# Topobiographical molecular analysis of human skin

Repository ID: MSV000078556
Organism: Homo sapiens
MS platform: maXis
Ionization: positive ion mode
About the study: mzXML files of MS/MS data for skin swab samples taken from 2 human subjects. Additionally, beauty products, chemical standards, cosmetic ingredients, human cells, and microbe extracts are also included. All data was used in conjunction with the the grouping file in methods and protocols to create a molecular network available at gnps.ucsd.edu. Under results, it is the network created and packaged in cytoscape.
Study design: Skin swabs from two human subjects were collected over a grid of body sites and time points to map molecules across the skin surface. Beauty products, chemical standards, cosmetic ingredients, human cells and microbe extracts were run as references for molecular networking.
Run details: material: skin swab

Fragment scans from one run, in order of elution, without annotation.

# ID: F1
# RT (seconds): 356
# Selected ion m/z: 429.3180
(141.088 35) (160.985 42) (163.075 35) (182.115 100) (210.986 35) (223.102 36) (256.177 36) (258.189 47)
(263.161 35) (295.061 45) (296.118 40) (327.263 35) (335.194 42) (362.175 36) (365.136 55) (397.298 58)
(410.293 35) (427.104 87)

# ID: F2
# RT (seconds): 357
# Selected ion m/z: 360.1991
(91.058 2) (99.055 8) (105.033 21) (106.038 3) (163.075 100) (164.078 12) (165.080 3) (301.108 2)

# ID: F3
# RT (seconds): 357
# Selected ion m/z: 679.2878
(95.051 7) (115.053 9) (143.088 7) (147.118 7) (231.135 7) (243.166 8) (253.106 9) (276.161 8)
(291.164 8) (337.106 100) (337.185 9) (338.110 23) (339.111 8) (365.137 69) (365.189 7) (366.139 17)
(378.212 8) (400.184 8) (441.721 7) (478.720 8) (583.318 8) (620.353 7)

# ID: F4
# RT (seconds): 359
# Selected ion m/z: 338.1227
(323.204 90) (336.220 100)

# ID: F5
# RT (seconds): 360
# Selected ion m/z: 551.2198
(96.011 7) (105.033 30) (149.059 100) (150.062 6) (175.098 7) (193.086 39) (194.089 5) (208.102 8)
(227.000 7) (227.126 7) (341.097 9) (355.243 8) (358.997 7) (365.136 7) (385.133 7) (407.271 8)
(432.895 9) (461.071 7) (476.272 7) (497.362 7) (539.992 7) (549.278 6)

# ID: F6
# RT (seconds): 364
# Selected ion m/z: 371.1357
(91.057 8) (100.969 8) (105.034 100) (106.035 15) (107.084 8) (115.056 7) (150.983 8) (163.075 94)
(191.007 7) (230.036 7) (237.003 12) (253.012 12) (268.263 7) (271.022 7) (293.031 12) (295.040 8)
(308.101 7) (309.096 14) (312.092 8) (313.055 7) (333.188 8) (355.277 8)

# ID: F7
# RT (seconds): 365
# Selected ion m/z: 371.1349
(97.023 9) (105.033 100) (106.035 19) (107.035 13) (148.971 8) (160.988 8) (163.074 79) (164.077 15)
(165.000 8) (191.103 11) (193.027 8) (257.005 8) (282.073 8) (293.028 9) (297.055 12) (308.094 9)
(309.088 9) (310.095 16) (310.306 8) (339.235 8) (341.036 12) (369.250 11)

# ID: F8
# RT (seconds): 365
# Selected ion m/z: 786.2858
(76.884 8) (105.032 45) (106.035 8) (135.081 9) (151.109 9) (163.073 9) (197.012 9) (255.198 8)
(259.084 8) (322.066 10) (340.066 10) (341.069 10) (365.137 18) (399.079 8) (429.282 9) (444.095 100)
(445.100 25) (462.106 95) (462.178 8) (463.110 16) (515.593 9) (634.815 10)

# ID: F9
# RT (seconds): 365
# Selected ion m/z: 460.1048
(105.034 15) (107.047 11) (117.069 12) (135.080 21) (163.075 17) (173.093 19) (175.110 11) (191.107 100)
(192.110 20) (209.113 7) (235.131 11) (251.048 7) (253.142 10) (265.193 7) (297.989 9) (309.206 21)
(310.050 11) (310.210 14) (316.005 13) (323.165 14) (338.046 12) (414.074 8)

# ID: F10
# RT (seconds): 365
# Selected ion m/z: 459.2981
(105.033 19) (105.071 5) (107.050 14) (135.081 25) (136.083 11) (163.073 14) (173.095 20) (179.085 5)
(191.106 100) (192.110 25) (235.132 6) (253.140 8) (257.979 6) (305.160 6) (309.204 30) (310.054 7)
(310.205 8) (323.163 7) (328.063 6) (338.045 6) (414.077 9) (415.075 5)

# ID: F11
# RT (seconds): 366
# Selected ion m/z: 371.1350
(105.033 65) (148.979 8) (160.986 8) (163.075 100) (164.079 18) (175.148 8) (177.087 8) (192.026 8)
(215.025 7) (225.013 9) (268.265 13) (295.017 8) (296.053 7) (297.069 8) (309.097 20) (310.101 9)
(315.064 7) (353.263 9) (357.024 9) (368.141 8) (369.122 12) (369.197 8)

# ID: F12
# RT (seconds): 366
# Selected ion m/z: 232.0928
(104.994 8) (105.033 35) (106.033 15) (160.991 24) (162.989 5) (178.998 29) (180.006 7) (189.776 8)
(191.052 9) (195.908 10) (197.011 32) (198.015 7) (200.064 11) (208.984 10) (209.065 100) (210.057 9)
(213.921 7) (215.024 20) (218.068 24) (221.078 9) (232.091 10)

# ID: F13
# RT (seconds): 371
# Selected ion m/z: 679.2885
(125.092 8) (159.114 8) (195.104 8) (227.132 8) (265.177 9) (267.159 7) (281.105 8) (289.254 7)
(301.137 7) (337.101 54) (338.108 15) (365.134 100) (366.139 37) (375.300 8) (403.687 8) (461.736 8)
(480.315 7) (486.264 9) (493.348 8) (532.813 8) (570.060 7) (677.442 10)

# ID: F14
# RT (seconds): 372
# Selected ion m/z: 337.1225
(105.073 59) (239.242 59) (257.924 56) (291.147 71) (314.050 47) (319.203 100) (334.027 59) (335.177 59)
(335.222 59)

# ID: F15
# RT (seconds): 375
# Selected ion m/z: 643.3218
(121.102 8) (135.116 8) (138.086 8) (156.131 9) (163.147 10) (180.092 9) (257.155 8) (261.107 8)
(305.121 8) (311.302 8) (322.957 10) (362.183 8) (365.135 100) (366.138 31) (367.142 19) (367.244 8)
(382.129 8) (456.191 8) (502.260 9) (543.377 8) (610.380 8) (641.442 11)

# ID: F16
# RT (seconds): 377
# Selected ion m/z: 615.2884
(149.132 6) (177.114 8) (191.109 7) (267.150 7) (302.132 6) (310.171 6) (335.129 6) (335.216 6)
(337.104 100) (338.108 18) (339.111 10) (365.133 7) (382.197 11) (423.233 9) (437.199 6) (441.324 6)
(453.799 6) (518.030 6) (557.137 6) (595.350 6) (608.927 6) (613.394 11)

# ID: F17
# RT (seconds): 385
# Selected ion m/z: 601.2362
(115.041 77) (117.090 77) (147.041 61) (206.111 61) (233.082 61) (249.143 65) (263.264 87) (275.118 74)
(317.700 90) (339.155 68) (365.134 74) (369.128 65) (401.211 71) (417.107 74) (467.281 65) (561.062 65)
(586.385 84) (589.249 100) (590.340 81) (593.305 71) (597.346 65) (599.291 65)

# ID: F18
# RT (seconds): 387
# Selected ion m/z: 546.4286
(104.063 11) (133.085 25) (146.105 9) (147.080 14) (149.136 9) (163.157 9) (177.110 16) (179.136 9)
(215.142 9) (221.136 12) (247.207 12) (265.176 13) (281.176 9) (291.231 21) (292.238 11) (403.231 23)
(404.238 10) (430.701 9) (439.314 11) (467.325 12) (529.372 100) (530.372 31)

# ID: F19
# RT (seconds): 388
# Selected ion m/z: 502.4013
(117.069 9) (121.065 8) (132.095 5) (133.084 15) (165.092 7) (172.101 6) (177.110 17) (178.120 6)
(209.116 7) (255.163 6) (271.157 12) (291.233 20) (292.227 7) (306.164 9) (335.258 8) (359.208 59)
(360.208 9) (373.200 5) (425.298 6) (485.348 100) (486.356 31) (487.350 6)

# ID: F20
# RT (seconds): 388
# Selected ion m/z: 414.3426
(93.069 6) (121.063 11) (127.144 8) (141.111 6) (142.136 7) (147.077 7) (153.088 7) (156.104 7)
(159.119 11) (163.074 7) (165.090 10) (177.109 7) (209.115 12) (247.195 7) (271.154 100) (272.158 13)
(273.164 7) (283.136 7) (291.232 6) (355.303 7) (397.293 23) (411.244 8)

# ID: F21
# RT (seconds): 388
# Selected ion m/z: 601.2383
(105.029 70) (164.075 58) (166.093 64) (178.118 58) (209.835 58) (232.135 79) (233.079 100) (281.185 64)
(283.176 58) (286.104 58) (322.186 64) (323.236 76) (327.835 61) (333.202 61) (405.924 61) (415.250 64)
(505.808 73) (558.193 61) (571.936 76) (589.399 73) (593.901 67) (599.358 85)

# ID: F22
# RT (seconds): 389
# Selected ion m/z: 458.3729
(89.059 7) (116.079 6) (119.050 6) (121.062 6) (133.088 11) (165.093 9) (166.088 6) (177.111 11)
(180.162 6) (209.121 7) (226.150 6) (228.131 6) (248.211 7) (291.223 8) (309.090 6) (315.179 100)
(316.184 28) (385.205 6) (429.274 9) (441.321 91) (442.321 19) (443.338 9)

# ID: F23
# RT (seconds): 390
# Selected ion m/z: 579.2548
(105.034 24) (106.038 8) (133.088 16) (141.163 9) (149.060 42) (150.064 13) (163.075 100) (164.082 15)
(165.075 8) (169.037 9) (177.111 9) (193.084 20) (221.135 10) (222.120 13) (232.128 11) (353.208 9)
(365.790 9) (399.155 10) (437.278 9) (483.795 9) (571.903 12) (572.412 11)

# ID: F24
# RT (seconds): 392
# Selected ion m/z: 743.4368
(97.098 8) (133.086 7) (155.095 4) (161.056 5) (189.106 5) (221.135 7) (227.126 4) (245.140 4)
(314.286 5) (326.702 5) (337.102 6) (338.113 5) (427.157 5) (483.368 100) (484.370 42) (485.371 11)
(500.248 4) (520.259 4) (553.361 4) (719.301 5) (727.450 5) (729.544 11)

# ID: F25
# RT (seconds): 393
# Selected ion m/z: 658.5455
(117.093 30) (119.085 29) (133.085 38) (149.132 24) (151.107 28) (177.110 40) (199.124 29) (221.145 30)
(235.111 29) (270.174 27) (308.936 30) (353.217 26) (383.736 27) (397.116 26) (441.337 29) (459.290 43)
(573.535 26) (621.257 26) (641.481 100) (642.489 34) (656.351 28) (656.493 47)

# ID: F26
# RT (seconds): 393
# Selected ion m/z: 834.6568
(234.113 63) (241.106 63) (282.103 63) (314.979 83) (334.300 63) (366.152 67) (473.274 67) (477.332 63)
(502.198 70) (523.356 73) (540.903 63) (565.919 70) (593.278 70) (629.398 83) (655.312 63) (722.552 77)
(817.588 90) (818.588 100) (832.593 50)

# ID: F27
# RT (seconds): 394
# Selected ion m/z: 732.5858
(109.062 46) (131.075 43) (133.087 43) (134.087 54) (135.086 48) (221.144 52) (226.073 57) (257.251 52)
(265.168 46) (267.963 43) (273.264 48) (285.966 48) (294.218 43) (327.212 50) (548.331 48) (628.665 46)
(638.041 43) (679.455 50) (715.517 89) (716.532 61) (728.952 50) (729.533 100)

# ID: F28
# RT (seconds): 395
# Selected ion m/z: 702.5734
(161.117 28) (173.146 24) (177.109 43) (214.914 26) (221.138 22) (240.042 23) (259.142 26) (272.269 24)
(295.697 23) (318.003 23) (337.959 23) (365.139 38) (440.239 30) (447.292 27) (503.312 29) (536.901 26)
(621.428 28) (633.154 29) (685.402 24) (685.510 100) (687.526 24) (689.338 23)

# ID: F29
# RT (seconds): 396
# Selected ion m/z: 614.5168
(115.075 20) (117.091 21) (133.095 23) (141.090 20) (165.095 21) (177.112 20) (179.112 21) (222.143 23)
(232.130 21) (249.199 20) (315.286 28) (337.109 29) (355.216 21) (415.251 30) (421.349 24) (455.308 22)
(527.982 20) (562.376 23) (596.437 30) (597.454 100) (598.461 66) (612.351 27)

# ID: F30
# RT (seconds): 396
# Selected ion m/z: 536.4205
(124.080 34) (133.091 53) (153.096 47) (174.068 41) (183.208 36) (191.071 41) (318.851 36) (333.188 34)
(365.143 39) (371.247 39) (428.261 66) (437.273 41) (463.292 37) (492.496 34) (502.504 34) (516.700 41)
(527.874 66) (528.380 100) (529.381 39) (530.348 36) (530.856 53) (533.396 37)

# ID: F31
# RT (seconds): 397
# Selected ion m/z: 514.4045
(113.034 14) (133.086 24) (134.090 14) (210.111 13) (227.114 13) (252.164 12) (295.694 14) (298.740 13)
(408.802 13) (414.760 22) (417.237 35) (417.736 18) (505.863 84) (506.360 100) (506.865 38) (507.374 13)
(508.339 46) (508.843 42) (509.333 14) (509.844 21) (511.444 13) (512.416 20)

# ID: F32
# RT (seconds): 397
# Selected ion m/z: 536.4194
(97.103 22) (102.065 21) (117.090 22) (133.083 22) (135.116 23) (245.138 24) (337.231 21) (423.755 24)
(428.278 21) (436.781 21) (446.287 23) (451.383 26) (494.288 26) (503.347 21) (520.371 22) (521.347 30)
(527.875 100) (528.114 21) (528.383 37) (528.868 39) (530.350 51) (530.851 45)

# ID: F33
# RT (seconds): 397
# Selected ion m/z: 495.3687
(102.067 22) (133.085 51) (177.112 29) (221.137 34) (230.156 28) (265.160 22) (309.180 23) (367.257 23)
(392.741 38) (393.246 48) (395.220 22) (406.249 39) (406.308 22) (420.096 23) (483.852 71) (484.351 88)
(484.852 48) (486.329 100) (486.835 78) (492.366 70) (492.864 65) (493.367 39)

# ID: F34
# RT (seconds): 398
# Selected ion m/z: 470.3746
(95.080 9) (114.136 9) (133.086 31) (243.169 9) (252.171 10) (284.184 9) (362.228 15) (364.777 9)
(368.296 9) (370.737 19) (371.237 21) (373.212 15) (374.208 16) (385.260 10) (433.337 10) (451.363 18)
(454.325 14) (461.838 100) (462.338 63) (462.840 28) (464.313 57) (468.388 21)

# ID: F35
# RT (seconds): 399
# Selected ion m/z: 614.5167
(99.045 12) (125.135 11) (133.084 28) (169.066 10) (177.109 23) (183.212 18) (193.124 10) (221.137 15)
(227.234 17) (265.165 16) (271.264 18) (309.192 23) (315.295 16) (337.106 18) (345.190 10) (397.244 14)
(411.297 10) (415.255 36) (517.306 11) (524.904 11) (597.454 100) (598.464 33)

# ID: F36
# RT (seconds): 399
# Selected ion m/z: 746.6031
(125.099 23) (133.085 21) (169.102 18) (175.130 18) (177.112 20) (227.231 19) (265.157 17) (278.103 19)
(315.290 26) (343.209 19) (363.933 18) (372.939 23) (395.101 23) (457.257 21) (485.265 20) (627.245 23)
(720.186 18) (729.537 100) (730.538 22) (731.542 20) (739.083 25) (744.498 24)

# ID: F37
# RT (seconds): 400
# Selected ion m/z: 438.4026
(105.067 7) (113.131 6) (123.943 8) (133.086 45) (134.090 6) (135.102 6) (176.915 7) (177.110 19)
(183.211 10) (239.148 81) (240.151 13) (271.260 21) (307.170 7) (340.204 12) (353.220 8) (377.331 8)
(417.233 7) (421.351 100) (422.354 51) (423.356 12) (423.436 8) (424.788 7)

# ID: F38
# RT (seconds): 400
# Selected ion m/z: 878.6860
(131.068 42) (133.085 100) (265.171 44) (279.192 51) (395.184 44) (399.316 62) (403.324 42) (459.278 49)
(495.337 49) (509.324 49) (536.343 42) (553.423 44) (565.185 44) (596.388 44) (685.521 47) (781.544 31)
(852.453 53) (861.635 84) (862.635 29) (863.641 60)

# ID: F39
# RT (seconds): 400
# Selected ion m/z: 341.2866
(105.035 100) (106.033 38) (135.081 34) (152.101 41) (163.075 64) (164.076 60) (165.149 34) (219.936 41)
(236.910 36) (299.235 36) (335.205 36) (339.110 38)

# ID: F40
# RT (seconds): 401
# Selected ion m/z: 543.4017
(115.021 54) (125.094 60) (133.092 69) (138.090 63) (149.095 54) (155.095 60) (177.105 54) (191.194 100)
(199.124 66) (227.132 54) (241.195 63) (280.192 69) (296.193 63) (297.240 54) (336.170 60) (341.080 54)
(354.199 57) (355.200 77) (382.813 54) (405.715 57) (498.498 66) (541.347 94)

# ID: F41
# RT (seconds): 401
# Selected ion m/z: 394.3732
(107.070 8) (113.134 12) (127.148 15) (133.087 20) (151.102 6) (155.010 6) (168.110 7) (177.110 12)
(195.122 91) (196.126 14) (197.017 7) (209.159 8) (255.213 7) (265.164 7) (281.165 7) (313.192 8)
(346.983 7) (359.222 8) (374.272 8) (377.327 100) (378.328 17) (387.256 7)

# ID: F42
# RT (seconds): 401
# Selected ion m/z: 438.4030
(91.056 8) (133.087 25) (151.100 8) (173.112 8) (179.005 8) (183.210 7) (199.124 9) (207.046 7)
(221.132 6) (227.234 7) (239.148 70) (240.149 8) (261.226 8) (315.282 11) (324.048 7) (326.166 8)
(340.205 10) (377.318 7) (406.255 7) (406.761 8) (421.353 100) (422.355 42)

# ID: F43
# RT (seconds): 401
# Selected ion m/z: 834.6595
(89.057 26) (133.089 31) (193.096 34) (221.131 28) (253.169 36) (255.099 36) (265.164 27) (355.291 27)
(423.273 38) (499.352 31) (543.388 26) (567.271 28) (603.415 26) (663.387 26) (729.514 28) (738.516 18)
(751.525 28) (755.550 27) (817.590 100) (818.594 80) (819.623 19)

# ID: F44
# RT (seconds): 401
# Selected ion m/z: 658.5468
(133.087 32) (157.106 11) (177.113 17) (210.120 10) (221.133 11) (222.144 20) (254.144 10) (265.163 10)
(267.172 10) (271.267 22) (315.290 11) (353.213 11) (353.259 10) (363.796 10) (409.319 10) (441.278 12)
(443.155 10) (459.277 22) (519.383 11) (641.486 100) (642.492 17) (643.494 12)

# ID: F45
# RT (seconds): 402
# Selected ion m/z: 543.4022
(103.035 37) (141.168 32) (146.090 40) (164.098 44) (182.104 33) (183.219 35) (190.091 32) (221.134 33)
(245.131 35) (263.148 32) (296.196 54) (310.174 52) (311.186 46) (312.194 33) (319.199 38) (354.199 100)
(355.246 41) (463.930 37) (500.349 33) (507.486 37) (519.007 37) (541.841 83)

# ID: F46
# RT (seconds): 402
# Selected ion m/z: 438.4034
(105.067 6) (113.132 6) (125.132 7) (127.145 7) (133.086 27) (151.099 8) (175.098 8) (177.113 12)
(201.081 6) (216.889 7) (220.128 7) (221.145 8) (239.148 91) (239.925 6) (240.152 11) (257.126 6)
(279.222 7) (341.201 8) (356.308 7) (421.350 100) (422.354 29) (423.361 12)

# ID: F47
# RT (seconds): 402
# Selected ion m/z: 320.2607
(99.011 6) (103.043 5) (126.064 5) (127.115 5) (139.141 6) (145.086 100) (146.088 9) (155.085 6)
(161.006 5) (165.047 5) (173.085 7) (191.094 5) (201.148 35) (202.072 4) (202.148 7) (219.157 4)
(229.137 5) (253.951 5) (303.215 10) (304.215 5) (318.198 5)

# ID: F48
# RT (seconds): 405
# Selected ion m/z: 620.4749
(105.069 71) (107.086 59) (145.097 59) (166.008 65) (177.112 53) (191.775 56) (305.225 62) (334.164 71)
(414.767 56) (602.502 71) (605.419 56) (617.417 44) (617.461 38) (618.066 56) (618.489 100) (618.734 56)

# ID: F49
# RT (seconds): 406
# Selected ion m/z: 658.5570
(117.092 35) (119.080 18) (133.086 18) (141.080 17) (177.107 27) (183.208 15) (209.118 16) (221.133 32)
(223.096 17) (243.023 17) (265.173 19) (266.166 15) (271.263 23) (279.807 16) (315.285 27) (345.722 17)
(417.257 15) (459.274 41) (556.620 16) (641.478 100) (642.486 17) (655.330 17)

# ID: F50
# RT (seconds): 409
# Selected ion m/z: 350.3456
(90.065 4) (97.107 5) (100.120 4) (107.072 3) (108.074 5) (113.133 5) (133.085 20) (134.087 6)
(151.096 100) (152.102 10) (183.206 6) (204.095 5) (223.096 5) (333.301 42) (334.309 10) (336.885 4)
(348.152 3)

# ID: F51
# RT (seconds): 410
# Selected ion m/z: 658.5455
(93.073 7) (123.079 6) (133.087 17) (177.111 19) (178.115 13) (183.210 12) (221.135 12) (227.232 10)
(265.164 11) (271.265 10) (310.198 6) (315.292 17) (353.210 9) (365.140 8) (421.357 7) (459.279 11)
(460.279 8) (483.200 6) (509.423 6) (641.480 100) (642.484 34) (643.490 7)

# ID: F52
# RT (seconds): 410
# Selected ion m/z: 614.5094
(130.086 8) (133.086 35) (177.113 14) (183.210 13) (265.166 12) (267.175 7) (271.266 9) (283.176 6)
(301.903 7) (309.190 26) (315.291 7) (329.200 7) (337.105 7) (365.139 9) (404.343 7) (415.253 24)
(416.251 11) (510.414 11) (553.375 6) (597.458 100) (598.458 47) (599.455 23)

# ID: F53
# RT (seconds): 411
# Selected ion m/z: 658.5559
(105.067 10) (107.051 12) (133.086 27) (134.087 9) (149.068 9) (177.109 15) (197.101 13) (265.165 18)
(309.199 15) (315.295 11) (327.200 10) (335.875 12) (357.893 9) (371.227 10) (459.280 13) (483.261 11)
(553.426 10) (564.231 11) (641.484 100) (642.487 55) (643.499 13) (655.347 11)

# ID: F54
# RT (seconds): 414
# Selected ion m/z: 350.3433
(119.082 5) (127.146 7) (133.087 19) (151.096 100) (152.103 13) (174.956 9) (183.212 7) (201.942 7)
(271.258 5) (333.299 19) (334.304 7)

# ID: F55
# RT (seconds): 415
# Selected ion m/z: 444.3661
(137.120 91) (141.111 91) (217.191 100) (261.924 100) (275.266 95) (295.266 100) (299.143 95) (345.826 95)
(365.216 86) (375.088 86) (381.317 95) (385.180 86) (442.347 59)

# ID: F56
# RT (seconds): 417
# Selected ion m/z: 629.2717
(107.967 39) (112.085 51) (136.130 41) (141.116 78) (163.073 100) (220.104 45) (243.162 41) (253.157 39)
(261.112 61) (280.153 43) (296.190 39) (337.105 71) (338.102 43) (343.224 41) (417.335 41) (442.211 43)
(447.383 29) (509.729 39) (627.360 39)

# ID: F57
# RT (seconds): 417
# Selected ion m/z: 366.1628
(182.096 81) (253.119 70) (313.246 89) (324.088 100)

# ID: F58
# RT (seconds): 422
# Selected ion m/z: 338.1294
(141.114 86) (153.125 75) (247.245 100) (299.879 68)

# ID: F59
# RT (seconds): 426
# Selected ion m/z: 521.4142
(133.084 41) (177.111 19) (193.160 18) (233.173 18) (248.240 22) (276.157 20) (284.187 20) (349.786 17)
(370.727 22) (406.246 27) (414.759 21) (415.261 21) (437.756 21) (475.730 19) (482.855 21) (512.871 100)
(512.938 19) (513.375 50) (513.872 32) (515.354 58) (515.863 31) (516.343 19)

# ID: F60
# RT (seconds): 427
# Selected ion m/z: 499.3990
(102.068 11) (124.083 9) (133.085 18) (146.090 8) (166.098 7) (252.172 9) (254.145 8) (274.172 8)
(285.279 9) (320.689 8) (329.299 10) (349.778 8) (384.248 8) (392.747 10) (395.746 8) (490.856 100)
(491.037 8) (491.362 52) (491.862 25) (493.339 30) (493.841 22) (494.342 12)

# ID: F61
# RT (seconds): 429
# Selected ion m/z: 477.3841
(133.085 21) (175.094 8) (181.124 9) (199.124 11) (217.079 11) (221.141 16) (232.129 15) (318.191 9)
(330.736 9) (349.765 9) (362.224 9) (370.738 15) (373.206 9) (404.274 12) (425.817 9) (438.189 9)
(468.845 100) (469.346 50) (469.845 27) (471.322 49) (471.821 21) (475.334 11)

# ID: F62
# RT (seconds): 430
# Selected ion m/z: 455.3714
(124.078 10) (133.089 10) (141.111 10) (167.109 10) (177.115 10) (203.150 9) (232.122 12) (330.226 11)
(340.210 10) (348.719 9) (351.206 10) (351.699 10) (410.008 11) (437.331 16) (439.368 11) (446.833 100)
(447.330 75) (447.834 26) (449.308 35) (449.813 25) (450.310 25) (453.338 11)

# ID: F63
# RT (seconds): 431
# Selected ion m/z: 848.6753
(106.023 41) (133.085 85) (151.002 29) (163.111 36) (170.037 30) (177.112 45) (265.968 38) (352.207 30)
(353.207 33) (364.988 47) (366.151 30) (409.730 33) (435.762 30) (556.761 32) (673.952 36) (675.967 35)
(701.611 32) (754.978 32) (812.389 32) (831.600 100) (832.601 86) (833.615 35)
